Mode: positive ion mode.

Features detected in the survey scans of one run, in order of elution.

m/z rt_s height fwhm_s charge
133.932 1074 4.4e1 3 -
358.815 1074 5.1e1 5 -
425.777 1074 3.4e1 3 -
153.000 1074 1.7e1 6 -
170.975 1074 1.4e1 5 -
125.966 1075 2.0e1 3 -
253.841 1075 1.9e1 4 -
185.986 1076 2.8e1 6 -
301.901 1076 2.5e1 5 -
112.523 1076 1.0e1 7 -
362.802 1076 9.8e0 4 -
156.969 1076 5.0e1 6 -
276.902 1076 2.4e1 4 -
178.992 1076 1.3e1 2 -
131.937 1077 3.0e1 5 -
187.962 1077 1.8e1 4 -
100.013 1077 9.0e0 6 -
156.973 1077 4.3e1 10 -
110.522 1077 3.6e1 14 -
137.991 1077 2.9e1 4 -
206.436 1077 1.1e1 5 -
306.909 1077 1.1e1 4 -
493.715 1077 1.0e1 4 -
145.935 1078 4.9e1 14 -
131.977 1078 2.9e1 13 -
148.478 1078 1.3e1 5 -
125.474 1078 1.2e1 4 -
145.979 1079 1.6e1 4 -
127.456 1079 1.5e1 8 -
180.995 1079 1.4e1 7 -
238.378 1079 1.4e1 5 -
478.731 1079 8.1e0 5 -
259.894 1079 4.7e1 10 -
512.828 1079 3.5e1 5 -
144.984 1079 2.8e1 3 -
213.889 1079 2.8e1 5 -
146.978 1079 2.8e1 9 -
288.903 1079 1.9e1 7 -
163.991 1079 1.5e1 4 -
375.795 1079 1.3e1 5 -
364.805 1079 1.1e1 5 -
434.713 1079 9.1e0 3 -
184.983 1080 3.8e1 4 -
262.865 1080 3.6e1 8 -
109.022 1080 1.6e1 7 -
263.869 1080 4.4e1 6 -
512.834 1080 4.2e1 5 -
126.964 1080 2.9e1 3 -
153.005 1080 2.2e1 9 -
148.475 1080 1.4e1 5 -
404.818 1080 1.1e1 6 -
125.470 1081 1.1e1 5 -
286.901 1081 1.0e1 4 -
185.920 1081 1.4e1 3 -
239.894 1081 1.1e1 3 -
304.898 1082 3.9e1 8 -
137.986 1082 2.3e1 4 -
183.991 1082 2.0e1 5 -
176.974 1082 1.8e1 5 -
218.874 1082 1.7e1 4 -
193.924 1082 8.4e0 6 -
134.476 1082 8.1e0 6 -
318.802 1082 3.4e1 14 -
144.987 1082 2.8e1 6 -
180.991 1082 1.6e1 5 -
453.786 1083 5.4e1 3 -
245.871 1083 1.4e1 5 -
376.791 1083 8.8e0 4 -
185.925 1083 1.6e1 5 -
136.463 1083 1.5e1 6 -
115.972 1084 4.5e1 7 -
260.884 1084 3.6e1 11 -
509.728 1084 2.3e1 10 -
285.901 1084 2.0e1 5 -
410.807 1084 1.0e1 6 -
223.994 1084 8.1e0 3 -
303.895 1085 4.4e1 5 -
288.897 1085 1.5e1 9 -
244.877 1085 3.2e1 10 -
454.785 1085 1.1e1 3 -
208.417 1085 1.0e1 4 -
130.008 1085 7.1e0 4 -
262.869 1086 2.2e1 9 -
361.798 1086 2.2e1 4 -
435.727 1086 1.6e1 6 -
153.958 1086 1.2e1 4 -
597.654 1086 1.5e1 7 -
409.806 1086 1.4e1 5 -
453.789 1087 3.5e1 4 -
145.932 1087 2.9e1 3 -
112.964 1087 4.6e1 4 -
126.966 1087 2.0e1 4 -
100.018 1087 9.1e0 4 -
332.804 1088 1.0e1 3 -
185.919 1088 1.0e1 7 -
102.093 1088 9.1e0 8 -
115.970 1089 4.8e1 17 -
218.869 1089 1.7e1 6 -
581.652 1089 9.1e0 4 -
151.947 1089 8.6e0 3 -
125.966 1089 7.1e0 10 -
259.893 1090 4.6e1 6 -
263.874 1090 4.6e1 12 -
147.967 1090 2.6e1 3 -
248.873 1090 1.8e1 4 -
144.984 1090 1.4e1 6 -
306.902 1090 8.1e0 6 -
117.938 1091 2.8e1 4 -
135.949 1091 8.1e0 5 -
109.025 1091 8.1e0 5 -
129.956 1091 7.9e0 6 -
111.023 1092 3.8e1 3 -
305.902 1092 1.8e1 5 -
158.008 1092 1.2e1 4 -
263.870 1092 4.2e1 4 -
509.725 1092 1.8e1 4 -
291.874 1093 1.8e1 5 -
149.958 1093 1.7e1 3 -
285.892 1093 2.2e1 3 -
480.724 1093 1.7e1 6 -
165.989 1094 7.1e0 4 -
115.972 1094 3.6e1 6 -
140.961 1094 1.9e1 5 -
131.932 1094 1.0e1 5 -
142.963 1095 6.1e1 6 -
111.020 1095 2.5e1 7 -
127.462 1095 8.1e0 4 -
151.954 1095 8.1e0 6 -
143.964 1095 5.2e1 7 -
241.887 1096 2.5e1 2 -
126.967 1096 1.6e1 6 -
218.867 1096 1.2e1 7 -
102.092 1096 1.0e1 4 -
117.942 1096 3.1e1 4 -
453.790 1096 2.2e1 4 -
126.976 1096 1.1e1 6 -
145.936 1097 3.4e1 7 -
154.967 1097 2.6e1 4 -
149.955 1097 1.3e1 3 -
135.945 1097 1.0e1 7 -
138.982 1097 7.1e0 4 -
235.874 1097 1.7e1 3 -
408.800 1099 3.6e1 7 -
304.894 1099 2.3e1 10 -
241.890 1099 1.8e1 6 -
159.971 1101 4.7e1 13 -
409.801 1101 1.2e1 4 -
149.959 1101 8.6e0 4 -
250.867 1101 7.1e0 4 -
186.960 1102 4.5e1 22 -
112.964 1102 2.4e1 5 -
276.894 1102 1.6e1 4 -
118.945 1102 3.7e1 5 -
110.021 1102 2.1e1 10 -
145.934 1103 3.8e1 6 -
142.965 1103 5.2e1 5 -
117.939 1104 4.4e1 6 -
111.023 1104 1.9e1 4 -
156.969 1104 1.2e1 5 -
149.951 1104 9.1e0 4 -
135.946 1105 1.8e1 6 -
262.868 1105 1.0e1 4 -
131.933 1105 8.1e0 4 -
105.962 1105 8.9e0 6 -
274.863 1105 7.1e0 3 -
100.508 1106 9.1e0 3 -
125.975 1106 7.1e0 8 -
112.956 1107 2.3e1 5 -
287.894 1107 2.1e1 4 -
193.924 1107 1.3e1 12 -
163.940 1107 1.6e1 6 -
101.970 1107 8.1e0 4 -
115.969 1108 2.0e1 6 -
293.863 1108 8.1e0 3 -
116.951 1108 7.1e0 6 -
100.935 1108 2.5e1 10 -
141.004 1108 1.1e1 5 -
115.974 1109 1.9e1 7 -
126.968 1109 1.0e1 3 -
263.872 1110 3.1e1 10 -
185.990 1111 1.0e1 7 -
140.995 1111 1.3e1 5 -
154.964 1111 1.3e1 7 -
112.958 1112 1.7e1 5 -
470.823 1113 8.1e0 4 -
114.971 1114 2.6e1 5 -
145.936 1115 4.7e1 6 -
100.934 1115 2.9e1 3 -
159.975 1115 2.6e1 3 -
303.886 1115 1.1e1 5 -
235.872 1115 1.2e1 4 -
246.871 1116 3.9e1 4 -
102.095 1116 1.5e1 14 -
101.969 1117 8.1e0 3 -
263.871 1119 2.5e1 3 -
142.966 1120 3.4e1 9 -
143.962 1122 4.5e1 31 -
111.969 1122 1.0e1 7 -
235.868 1122 9.4e0 6 -
145.937 1122 4.7e1 13 -
137.965 1122 9.1e0 3 -
217.867 1123 1.2e1 3 -
146.943 1124 2.8e1 20 -
107.953 1124 2.5e1 21 -
186.963 1125 3.2e1 5 -
142.964 1125 3.0e1 5 -
101.969 1125 9.4e0 14 -
100.936 1125 2.9e1 9 -
163.943 1125 1.6e1 10 -
258.892 1127 2.9e1 5 -
263.872 1128 2.0e1 4 -
246.872 1129 2.4e1 3 -
130.971 1130 3.6e1 8 -
159.974 1130 2.1e1 3 -
135.949 1131 4.1e1 23 -
182.972 1132 1.3e1 3 -
102.095 1132 1.8e1 4 -
186.964 1133 2.2e1 8 -
114.970 1133 1.4e1 5 -
186.964 1135 2.2e1 8 -
263.869 1135 1.8e1 5 -
159.968 1136 1.6e1 5 -
112.959 1136 9.3e0 5 -
107.957 1137 1.8e1 7 -
182.982 1137 1.7e1 8 -
130.971 1137 3.3e1 30 -
119.943 1138 7.1e0 6 -
142.969 1138 2.5e1 6 -
142.965 1140 2.3e1 5 -
102.096 1141 1.6e1 4 -
137.969 1141 8.1e0 3 -
408.808 1142 1.4e1 5 -
258.892 1144 1.3e1 4 -
116.945 1144 7.5e0 7 -
128.954 1145 3.8e1 7 -
453.810 1145 9.1e0 4 -
145.937 1147 4.7e1 4 -
135.949 1147 4.2e1 14 -
235.875 1147 1.0e1 4 -
408.792 1148 1.4e1 4 -
139.028 1148 1.1e1 2 -
114.972 1149 1.5e1 5 -
143.964 1150 3.2e1 13 -
145.934 1151 4.2e1 9 -
263.869 1152 1.8e1 8 -
453.790 1152 1.2e1 8 -
102.094 1153 1.5e1 13 -
114.970 1155 1.0e1 4 -
142.964 1156 1.8e1 5 -
163.946 1156 1.5e1 3 -
143.961 1158 3.2e1 15 -
100.935 1159 1.5e1 13 -
136.953 1159 1.1e1 5 -
246.868 1161 1.1e1 4 -
